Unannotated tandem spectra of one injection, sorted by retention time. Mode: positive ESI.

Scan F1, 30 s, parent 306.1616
strong (>30%): 219.131 147.078 246.060 173.129 190.813 298.099 175.071 123.045 213.852 176.077 130.977
medium (5-30%): 219.871

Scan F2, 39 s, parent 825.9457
strong (>30%): 825.956 446.950 337.985 441.288 505.920 581.934 821.998
medium (5-30%): 247.886 444.790 411.935 470.817 606.733 682.159 648.797 202.998 466.728 168.890 413.269 823.031 737.995 337.894
weak (<5%): 272.087

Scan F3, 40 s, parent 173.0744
strong (>30%): 171.026 106.070 130.008 132.008 131.949 117.938 136.935 93.005 129.016 132.102
medium (5-30%): 125.098

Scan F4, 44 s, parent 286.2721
strong (>30%): 159.075 224.952 149.128 98.976 165.896 139.982 195.101 224.917 244.987 201.188 127.893 228.025 144.099 163.144 229.280 115.079 182.155
medium (5-30%): 229.883 225.221 200.010 135.115 268.257

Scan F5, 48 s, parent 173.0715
strong (>30%): 112.032 106.865 154.968 163.964 158.005 111.046 132.150 121.055 128.951 112.952 115.036 146.117 98.068 109.067 132.006 155.032 171.062 145.879

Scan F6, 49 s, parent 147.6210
strong (>30%): 120.109 115.032
medium (5-30%): 110.010 146.084 89.945 132.008 131.004 128.955 129.114

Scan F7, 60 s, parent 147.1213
strong (>30%): 129.117
medium (5-30%): 120.111 120.046 130.083 128.109 147.120 115.030 128.964 106.109 138.125 143.066

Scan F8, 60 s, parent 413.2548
strong (>30%): 131.006 196.022 411.329 411.361 374.206 317.200 280.902 352.939 396.269
medium (5-30%): 282.121

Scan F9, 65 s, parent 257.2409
strong (>30%): 139.154 239.147 159.025 211.067 219.049 127.042 144.845 195.061 196.911 219.211 197.932 159.967 174.160 197.082 151.073 111.121
medium (5-30%): 166.974 117.088

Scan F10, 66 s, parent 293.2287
strong (>30%): 160.133
medium (5-30%): 291.225 163.009 138.135 250.966 161.145 160.068 273.224 274.220 276.927 142.123 170.051 102.089 183.096 227.058 175.102 103.056 291.354 163.027 247.038

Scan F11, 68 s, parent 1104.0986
strong (>30%): 183.102 1040.950 374.421 757.323 987.050 834.943 611.723 973.262 181.077 1069.035 185.070 979.898
medium (5-30%): 1019.894 1022.953 921.990 1009.529 943.995 869.057 886.747 1055.886 883.626 1039.903 1070.376
weak (<5%): 252.842

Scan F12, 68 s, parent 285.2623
strong (>30%): 117.092 107.087 94.077 121.104 239.153 97.108 214.105 140.052 181.187 177.170 181.157 178.986 265.244 237.013 195.006 196.917 219.134
medium (5-30%): 192.982 282.994 140.894 257.250

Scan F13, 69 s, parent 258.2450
strong (>30%): 243.035 128.076 131.104 160.141 197.932 126.898 168.970 256.243 166.977
medium (5-30%): 169.061

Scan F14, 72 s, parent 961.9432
strong (>30%): 959.961 446.785 738.411 960.052 534.137
medium (5-30%): 828.945 316.839 442.802 754.746 882.479 677.965 821.735 870.742 753.915 957.938 209.140
weak (<5%): 166.214

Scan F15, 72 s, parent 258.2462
strong (>30%): 142.983 243.162 187.054 168.976 185.916 197.921 250.166 130.086 239.154 222.990 132.970 239.178

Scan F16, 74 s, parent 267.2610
strong (>30%): 228.019 253.121 250.094 165.025 219.022 97.100 133.099 220.001 177.006
medium (5-30%): 227.986

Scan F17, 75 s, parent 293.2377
strong (>30%): 160.135 273.209 248.020 211.128 235.059 135.935 207.059 291.086 136.024 121.955 142.125 275.231 291.225 106.078 131.931 254.868 277.180 112.114 161.132 114.966
medium (5-30%): 121.970

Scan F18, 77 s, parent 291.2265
strong (>30%): 160.136 273.217 140.109 273.185 142.118 232.968 158.112 289.098
medium (5-30%): 274.212 228.783 139.037 168.187 251.121 95.033 272.836 173.020 264.081 272.035

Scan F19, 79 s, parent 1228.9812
strong (>30%): 181.085 247.927 965.054 964.955 984.970 944.350 1051.010 176.077 1012.042 1126.997 734.733 1096.994 1130.333 1107.288 588.818 1097.126 1069.505 936.093
medium (5-30%): 965.969 968.314

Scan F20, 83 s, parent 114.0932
strong (>30%): 114.092 108.851 110.973

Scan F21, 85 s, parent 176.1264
strong (>30%): 176.129 159.002 115.038 117.938 141.093 137.992 158.012 159.970 116.978 120.087 127.949 174.131
medium (5-30%): 141.954 165.962

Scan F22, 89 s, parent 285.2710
strong (>30%): 243.230 213.131 194.001 202.197 120.909 195.175 223.995 233.199 267.133 193.052 131.111 159.140 202.961 239.024 265.250 165.163 207.036 115.075 177.111 209.192 283.155 246.859 283.259 113.087 178.167 283.199 133.023 192.182

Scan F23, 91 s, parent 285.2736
strong (>30%): 285.275
medium (5-30%): 243.233 227.205 254.923 226.998 250.012 193.994 114.090 181.157 133.090 236.989 247.235 223.043 283.276 225.113 240.238 103.073 139.109 266.249 141.173 164.982 137.133 190.994 121.104 135.108 244.234 283.162
weak (<5%): 195.173

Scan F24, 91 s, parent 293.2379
strong (>30%): 160.135 291.107 195.100 160.156 115.060 159.874 146.987 274.218 162.149 208.982 161.130 273.895 273.214 257.107 210.902
medium (5-30%): 120.061

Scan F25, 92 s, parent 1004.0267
strong (>30%): 943.987
medium (5-30%): 913.850 684.734 451.949 947.016 777.190 831.800 612.073 944.116 675.791 922.017 945.006 946.026 984.770 874.746 945.977 897.053 944.710 928.855 943.359
weak (<5%): 858.949 527.831 952.310

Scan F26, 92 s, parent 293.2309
strong (>30%): 160.136
medium (5-30%): 161.140 140.106 139.046 235.056 127.100 253.086 117.077 192.132 109.958 232.856 248.043 291.107 274.218 273.214 233.026 172.005

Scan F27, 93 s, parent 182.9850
strong (>30%): 141.958 97.971 100.932 160.080 116.991 160.058 118.068
medium (5-30%): 142.954 101.020 181.086 130.963 124.098 140.975 112.954 180.986 163.994 98.974 118.841

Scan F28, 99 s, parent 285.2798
strong (>30%): 285.280 243.227 227.226 139.111 224.097 163.976
medium (5-30%): 101.064 103.079 115.079 159.140 131.000 238.133 146.997 246.997 252.820
weak (<5%): 270.092

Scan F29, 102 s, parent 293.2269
strong (>30%): 160.135 273.217
medium (5-30%): 274.222 228.867 161.142 76.046 235.096 98.062 125.100 151.945 207.093 202.992
weak (<5%): 162.943 115.098

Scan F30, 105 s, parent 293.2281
strong (>30%): 160.135 291.234 273.217 255.066 274.888 140.106 98.097 123.042 275.162 291.081 139.037 161.134 162.979 114.097 277.037 177.006 190.997 213.855
medium (5-30%): 235.050 281.043 103.097 142.126 134.940 274.222 291.188 207.778 186.927 123.122

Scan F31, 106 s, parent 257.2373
strong (>30%): 166.982 110.025 191.969 217.925 158.075 145.128 169.981 191.000 155.141 212.034

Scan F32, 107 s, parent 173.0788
strong (>30%): 173.078
medium (5-30%): 155.035 125.992 102.099 113.062 144.001 156.104

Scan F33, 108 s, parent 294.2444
strong (>30%): 160.132 117.079 101.950 114.962 142.124 235.887 227.091 285.279
medium (5-30%): 161.136 292.092 120.081 105.068 214.912 253.051 118.003 165.947 177.848 191.143 160.933 161.964 274.222

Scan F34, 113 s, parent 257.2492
strong (>30%): 173.158 167.144 241.059 139.114 216.201 153.120 184.997 149.132 141.128 223.058 185.151 239.120 194.998
medium (5-30%): 251.146

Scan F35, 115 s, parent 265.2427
strong (>30%): 177.007 222.948 263.141 97.104 174.994 179.186 238.151 225.009 127.154 230.886 230.010
medium (5-30%): 127.073 247.823 185.943 136.024 193.190 255.749

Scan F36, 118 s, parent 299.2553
strong (>30%): 257.249 269.112 125.096 258.251 235.206 201.013 209.186 208.942
medium (5-30%): 275.251 239.237
weak (<5%): 141.848

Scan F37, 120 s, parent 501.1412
strong (>30%): 330.031 341.010 404.224 409.974 353.261 407.218 181.042 441.300 440.022 456.220 321.215 238.944 455.990 457.768 446.945 426.884 330.179 459.255 453.897 443.280
medium (5-30%): 380.340 205.844

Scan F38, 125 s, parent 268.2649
strong (>30%): 229.083 266.204 95.085 250.150 232.919 249.270 123.113 121.101 253.146 185.989 205.187 186.970 241.044 207.136
medium (5-30%): 251.241

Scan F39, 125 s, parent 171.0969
strong (>30%): 152.110 110.067 152.975 171.101 153.009 141.056 128.951 169.050

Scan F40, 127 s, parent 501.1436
strong (>30%): 281.146 331.957 414.269 441.293 463.094 392.381 316.680 433.302 232.874 492.912 345.812 236.885 255.085 211.131 346.416 399.135 435.039 463.406 408.915 335.816 337.137 440.231 413.030 219.014
medium (5-30%): 495.017

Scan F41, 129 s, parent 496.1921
strong (>30%): 185.078 387.248 237.127 425.233 167.049 299.892 311.116 299.000
medium (5-30%): 281.090 241.075 413.269 98.005 178.061 285.965 308.975 319.210 243.069 380.104 236.940

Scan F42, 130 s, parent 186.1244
strong (>30%): 144.989 95.017 182.965 145.935 168.968 111.046 144.094 128.987 147.972 139.044
medium (5-30%): 99.054

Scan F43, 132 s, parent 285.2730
strong (>30%): 285.274
medium (5-30%): 114.879 220.013 283.162 187.174 238.997 247.241 201.188 223.091 257.005 264.978 204.143 248.306 245.000 223.201 267.007 194.085 201.208

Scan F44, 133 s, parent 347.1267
strong (>30%): 185.083 154.065 185.049
medium (5-30%): 138.083 122.045 125.059 76.084 345.084 314.739 139.041 164.921 153.052 245.000 328.212 175.115 321.219 123.043 289.039 166.951 186.082 205.056 158.917 185.154
weak (<5%): 187.117 307.901

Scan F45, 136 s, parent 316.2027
strong (>30%): 281.106 299.115 223.876 102.095 230.058
medium (5-30%): 123.114 204.131 274.892 111.063 197.081 297.121 166.070 194.068 292.933 210.080 227.091 182.064 211.195 275.047 284.077 296.199 105.040 121.066 209.080 183.056 150.019 222.084 221.080

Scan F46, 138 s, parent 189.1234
strong (>30%): 149.969 154.968 170.119 170.841 178.915 141.962 157.108 133.076 151.970 169.087 128.935 152.978 136.961 142.986 151.074 131.082
medium (5-30%): 179.053

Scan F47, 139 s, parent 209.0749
strong (>30%): 209.079 172.102 125.985 161.006
medium (5-30%): 105.044 166.797

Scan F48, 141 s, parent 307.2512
strong (>30%): 267.041 251.067 244.987 299.145 305.098 307.253 259.064 252.995 244.816 265.899 305.153 305.265 131.004
medium (5-30%): 279.238 247.044
weak (<5%): 208.995

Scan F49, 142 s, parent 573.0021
strong (>30%): 526.508 521.432 313.092 543.496 327.066 412.833 530.175 222.081 341.139 274.948 305.136 441.171 297.093 309.199 315.127 379.081 344.134
medium (5-30%): 554.168 485.127 565.957 479.093 571.319 535.094
weak (<5%): 169.122 304.144

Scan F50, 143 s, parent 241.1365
strong (>30%): 241.139 133.092 171.114 179.103 113.062 183.024 113.100 192.784 221.033 137.131 223.210 239.126 212.133 128.974
medium (5-30%): 239.089

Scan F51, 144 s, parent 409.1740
strong (>30%): 95.089 222.764 341.244 343.105 393.205 175.152 238.047 354.081 137.063 359.252 289.710 370.209 323.234 407.183 325.337
medium (5-30%): 238.081 326.077

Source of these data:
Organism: Homo sapiens
Instrument: maXis
Preparation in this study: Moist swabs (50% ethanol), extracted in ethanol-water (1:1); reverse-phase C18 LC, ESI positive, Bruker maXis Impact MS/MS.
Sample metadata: clinical group: healthy; material: skin swab; method: electrospray ionization (positive), C18 reverse phase, maXis Impact; extract: ethanol-water (1:1)
Project: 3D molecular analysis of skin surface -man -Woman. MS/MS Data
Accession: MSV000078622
